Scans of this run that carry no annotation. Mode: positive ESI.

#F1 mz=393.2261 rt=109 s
strong (>30%): 216.123 150.091 309.182 164.110 310.178
medium (5-30%): 184.945 308.904 168.073 357.876 339.080 253.907 156.103 321.230 356.887 268.107 111.078 168.104 273.060

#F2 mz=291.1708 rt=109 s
strong (>30%): 129.103 238.919 228.923 134.946 143.114 276.091 255.924 204.926 232.928 212.922 215.892 252.925 269.920 271.192 130.109 239.923 249.938 185.902

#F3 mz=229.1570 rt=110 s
strong (>30%): 110.072 209.956 194.911 93.042 152.948 212.919 182.941 183.962 185.921 156.937 138.053 147.911 114.920 192.080 165.050 186.962 143.069 155.916

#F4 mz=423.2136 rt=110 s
strong (>30%): 118.086 350.677 243.134 321.144 284.160 388.203 374.361 302.178 282.878 194.035 299.904 363.897 244.202 191.105 276.111 300.069 304.200 340.386

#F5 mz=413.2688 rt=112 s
strong (>30%): 370.888 352.873 334.858 350.880 315.847 316.853 310.915 371.878 261.881 379.861 323.888 392.883 193.963 170.962 358.875 360.211 129.104 306.906

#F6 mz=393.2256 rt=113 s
strong (>30%): 309.187 149.023 258.132 180.107 258.888 276.886 129.102 321.189 198.116 216.121 336.092 250.021 344.880 181.114 291.145 333.314 337.901 127.061

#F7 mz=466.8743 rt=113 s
strong (>30%): 334.871 352.874 370.887 310.918 330.902 324.332 341.234 425.828 318.886 403.462 201.089 449.253 127.090 294.930 338.098 366.147 448.844 322.153

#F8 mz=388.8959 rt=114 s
strong (>30%): 149.023 167.036 368.892 213.080 352.871 370.876 313.202 303.679 269.047 330.924 242.120 331.888 260.922 327.101 132.106 271.078 203.107 249.128

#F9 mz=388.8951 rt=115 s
strong (>30%): 149.025 243.143 312.919 370.884 310.922 272.893 321.071 359.890 294.907 129.104 331.199 289.924 322.046 310.971 270.930 353.373 304.887 353.407

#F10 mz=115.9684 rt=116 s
strong (>30%): 97.958 113.964

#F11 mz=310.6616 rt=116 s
strong (>30%): 294.924 129.104 242.929 193.941 271.899 273.903 276.912 163.120 254.891 244.937 299.901 196.108 189.126 236.908 219.041 113.069 167.081 262.932

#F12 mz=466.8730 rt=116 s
strong (>30%): 370.887 357.861 371.892 388.889 318.852 352.873 368.885 407.835 169.112 334.369 291.020 130.089 362.352 334.329 372.881 270.187 219.106 439.299

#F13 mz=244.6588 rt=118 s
strong (>30%): 230.940 222.923 239.941 134.943 198.917 202.976 156.088 221.925 231.957 228.000 216.926 139.008 162.077 144.001 207.986 186.926 97.991 139.088

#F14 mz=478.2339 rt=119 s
strong (>30%): 120.082 165.107 313.152 450.837 313.661 351.886 324.153 330.226 365.690 446.797 396.818 102.054 402.324 354.249 367.435 211.146 225.115 416.872

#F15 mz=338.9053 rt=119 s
strong (>30%): 296.918 110.072 300.887 300.909 275.906 278.911 260.912 267.166 263.179 261.932 317.122 225.023 207.120 233.901 281.903 308.886 294.913 267.088

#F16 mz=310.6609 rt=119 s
strong (>30%): 294.920 290.898 269.921 299.911 252.906 276.904 129.099 226.054 203.053 222.947 270.921 230.886 260.926 192.963 229.912 106.050 104.055 135.938

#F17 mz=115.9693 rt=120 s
strong (>30%): 113.991

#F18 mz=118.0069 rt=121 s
strong (>30%): 111.961

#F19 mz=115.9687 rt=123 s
strong (>30%): 110.973

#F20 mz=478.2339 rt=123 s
strong (>30%): 120.082 203.105 242.085 165.103
medium (5-30%): 416.831 394.865 392.780 204.101 318.104 381.818 196.917 158.923 353.123 248.140 209.109 433.512 294.900 350.867

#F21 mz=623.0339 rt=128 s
strong (>30%): 540.009 623.032 558.018 363.991 543.800 518.279 290.921 441.120 178.967 431.823 289.995 591.234 244.096 231.103 430.827 490.384 500.755 245.931

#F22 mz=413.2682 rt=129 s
strong (>30%): 352.875 370.886 123.117 316.844 311.888 324.393 310.921 299.070 273.850 215.147 275.090 260.947 323.870
medium (5-30%): 114.059 387.870 324.106 124.121 276.896

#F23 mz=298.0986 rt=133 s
strong (>30%): 136.062 194.910 212.919
medium (5-30%): 269.925 259.933 130.092 128.104 183.937 230.931 190.052 245.064 278.906 198.961 112.087 145.925 249.075 258.917 129.104

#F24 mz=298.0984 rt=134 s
strong (>30%): 136.062
medium (5-30%): 194.913 176.904 137.060 220.898 234.924 215.892 277.923 252.124 278.900 160.997 201.132 194.951 219.890 291.900 193.021 200.948 233.901

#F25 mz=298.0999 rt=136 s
strong (>30%): 136.063
medium (5-30%): 119.038 212.919 239.937 242.895 279.904 212.035 112.087 228.174 143.996 262.915 140.005 185.929 216.952 260.916 101.952 254.913 179.124

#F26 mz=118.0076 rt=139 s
strong (>30%): 98.968

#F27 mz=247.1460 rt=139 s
strong (>30%): 118.065 146.059 191.942 213.942 143.072 194.910 128.052 218.940 131.051 115.063 116.017 117.018 200.957 134.938 180.950 226.934 182.937 197.105

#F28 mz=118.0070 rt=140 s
strong (>30%): 106.959 115.970

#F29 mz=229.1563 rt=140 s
strong (>30%): 134.942 200.951 176.985 194.911 146.912 138.924 142.019 160.974 185.948 116.075 162.064 121.100 164.996 209.956 140.007 155.919 176.960 201.943

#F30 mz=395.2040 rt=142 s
strong (>30%): 187.145 132.101 366.189 330.396 377.908 214.077 359.188 230.133 242.910 316.367 257.896 299.907 285.169 292.900 196.011 300.928 335.374 352.861

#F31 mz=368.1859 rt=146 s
strong (>30%): 159.113 147.112 217.110 198.126 282.326 329.896 123.043 167.091 258.076 267.912 234.958 280.194 258.910 297.153 197.099 252.953 130.035 333.365

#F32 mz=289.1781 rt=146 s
strong (>30%): 129.105 120.083 143.117 188.074 168.926 225.912 178.924 250.087 180.132 211.031 252.087 156.075 130.053 185.087 185.918 213.929
medium (5-30%): 269.899 118.004

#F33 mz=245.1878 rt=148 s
strong (>30%): 176.900 221.925 162.940 130.085 200.948 195.913 164.039 178.922 196.103 209.052 231.945 100.040 211.097 98.972 150.937 191.942 222.935 86.099

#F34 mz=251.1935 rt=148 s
strong (>30%): 129.102 234.944 200.947 203.919 197.163 216.929 182.936 191.942 194.909
medium (5-30%): 198.924 110.073 175.098 212.955 172.967 185.908 195.910 202.939 221.926

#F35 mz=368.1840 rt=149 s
strong (>30%): 159.115 129.104 341.248 216.893 120.079 136.076 131.083
medium (5-30%): 344.861 186.089 272.880 217.055 114.072 237.929 314.388 113.071 141.055 266.110 290.894

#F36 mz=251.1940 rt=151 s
strong (>30%): 129.103
medium (5-30%): 243.171 216.940 230.929 200.949 147.114 110.070 197.164 212.921 234.946 101.108 186.920 164.064 153.032 200.117 239.935 204.098 195.084

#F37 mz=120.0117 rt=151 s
strong (>30%): 116.934 107.093 115.948 103.052

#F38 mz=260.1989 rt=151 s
strong (>30%): 200.927 110.070 218.938 236.949 198.933 142.983 165.972 235.938 202.924 103.038 213.062 235.025 133.980 106.964 174.943 154.951 216.071 88.957

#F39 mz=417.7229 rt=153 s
strong (>30%): 129.104 199.107 244.165 400.216 141.105 110.068 280.165 227.099 412.254 131.083 143.117 113.074 257.193 215.146 227.119 239.113 326.655 308.184

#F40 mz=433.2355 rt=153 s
strong (>30%): 173.093 243.135 129.103 201.090 203.104 332.922 159.081 274.145 302.139 171.115 330.925 380.062 264.109 199.144 392.828 220.079 354.141 397.155

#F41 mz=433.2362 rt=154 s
strong (>30%): 173.094 110.071 243.136 129.103 145.098 217.083 365.857 132.105 215.141 312.914 231.101 237.135 283.173 339.209 157.062 247.145 233.151 130.088

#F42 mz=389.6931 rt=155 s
strong (>30%): 355.185 129.103 215.139 354.175 307.168 230.139 173.129 338.149 229.158 281.126 149.024 356.152 354.672 133.060 110.072
medium (5-30%): 199.101 233.116 337.174

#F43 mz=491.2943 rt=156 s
strong (>30%): 230.115 243.140 131.081 186.085 173.088
medium (5-30%): 261.147 212.104 200.148 145.100 129.104 272.164 231.116 288.134 389.203 119.083 228.102 101.070 460.181

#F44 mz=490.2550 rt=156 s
strong (>30%): 230.116
medium (5-30%): 141.069 152.058 359.168 243.139 213.087 231.118 201.086 132.103 218.106 226.154 312.922 408.736 173.095 110.072 346.712 421.652 384.260

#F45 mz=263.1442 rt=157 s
strong (>30%): 142.065 118.066 169.135 251.098 146.060 140.045 219.947 130.065 177.082 188.074 164.077 120.986 171.986 230.930 136.093 148.090 182.932 119.052

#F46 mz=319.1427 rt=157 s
strong (>30%): 188.071 243.080 110.071 129.102 185.098 120.081 141.064 240.133 306.126
medium (5-30%): 115.087 254.148 315.182 263.074 214.127 268.143 147.114 178.058 249.103

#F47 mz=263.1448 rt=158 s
strong (>30%): 110.071 129.103 120.080 216.946 236.953 134.948 252.953 188.071 155.085 144.085 212.927
medium (5-30%): 111.078 246.078 183.005 161.065 165.959 213.940 160.099

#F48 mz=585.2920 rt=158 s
strong (>30%): 252.134 155.083 127.087 323.207
medium (5-30%): 129.105 438.234 351.207 187.112 195.112 384.188 254.154 585.292 253.137 420.224 439.238 426.202 474.230 535.754

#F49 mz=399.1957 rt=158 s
strong (>30%): 129.101 166.086 279.135 155.085 182.090 136.079 155.115 332.218 187.105 126.056 300.914 110.069 120.082 98.057 233.124 199.147 130.049 127.086

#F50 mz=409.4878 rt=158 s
strong (>30%): 129.103 253.145 244.164 245.114 326.192 299.146 323.209 226.156 114.055
medium (5-30%): 324.206 127.034 130.087 370.884 395.179 330.106 350.882 386.227 266.250

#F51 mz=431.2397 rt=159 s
strong (>30%): 229.157 129.103 217.082 159.111
medium (5-30%): 143.118 227.102 217.119 110.071 230.156 231.099 213.123 171.080 186.130 187.108 228.136 215.144 270.101 132.103

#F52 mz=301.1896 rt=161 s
strong (>30%): 129.103 272.138
medium (5-30%): 200.150 130.108 213.092 260.197 136.076 115.089 183.126 240.137 120.082 112.089 289.167 113.071 258.146 212.101 199.110 195.081

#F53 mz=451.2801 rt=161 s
strong (>30%): 451.278 129.103 201.125 428.694 212.107 136.075 368.671 116.071 219.136 424.206 428.251 232.120 235.110 173.127
medium (5-30%): 174.065 182.083 219.114 189.085

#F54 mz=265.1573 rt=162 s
strong (>30%): 120.081
medium (5-30%): 129.101 121.086 110.073 103.054 132.084 130.104 231.063 134.942 112.085 197.131 165.040 237.923 159.089 91.053 248.952
weak (<5%): 117.060 235.123

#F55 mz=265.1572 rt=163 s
strong (>30%): 120.082
medium (5-30%): 103.056 136.077 218.934 236.953 129.103 121.084 211.005 175.135 116.069 184.034 165.032 131.021 170.059 196.042 263.070 147.057 239.097

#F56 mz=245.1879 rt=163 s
strong (>30%): 129.101 110.073 112.086 221.920 97.993 240.963 111.065
medium (5-30%): 224.024 100.082 139.998 183.045 194.962 239.935 113.991 91.055 128.070 132.079 152.953

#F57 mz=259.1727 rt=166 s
strong (>30%): 129.103 200.926 120.081 110.074 130.088
medium (5-30%): 236.947 133.977 139.088 253.167 130.112 210.160 185.128 166.059 218.932 171.113 225.159 204.037 212.104

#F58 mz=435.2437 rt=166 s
strong (>30%): 203.103 231.098 129.104 244.165 140.074
medium (5-30%): 185.092 325.191 213.089 302.142 396.226 373.722 136.075 143.118 341.180 354.169 279.141 358.212 120.078

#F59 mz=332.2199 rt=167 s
strong (>30%): 129.103 128.110 120.081 110.072 173.129 188.072 187.149
medium (5-30%): 136.075 253.124 111.093 119.048 129.065 97.029 210.063 130.084 132.081 201.130 278.129

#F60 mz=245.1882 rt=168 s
strong (>30%): 129.102 120.080 103.055 139.088
medium (5-30%): 110.067 93.077 164.131 178.914 221.931 154.071 101.954 195.913 199.923 163.087 167.084 176.896 236.948 125.035

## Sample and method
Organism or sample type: Homo sapiens
Acquired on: maXis
Run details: extract: ethyl acetate then methanol; clinical group: cystic fibrosis; material: sputum; method: Bruker maXis qTOF, positive mode, LC-MS/MS
Study: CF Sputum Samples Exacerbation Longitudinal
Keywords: cystic fibrosis, sputum
MassIVE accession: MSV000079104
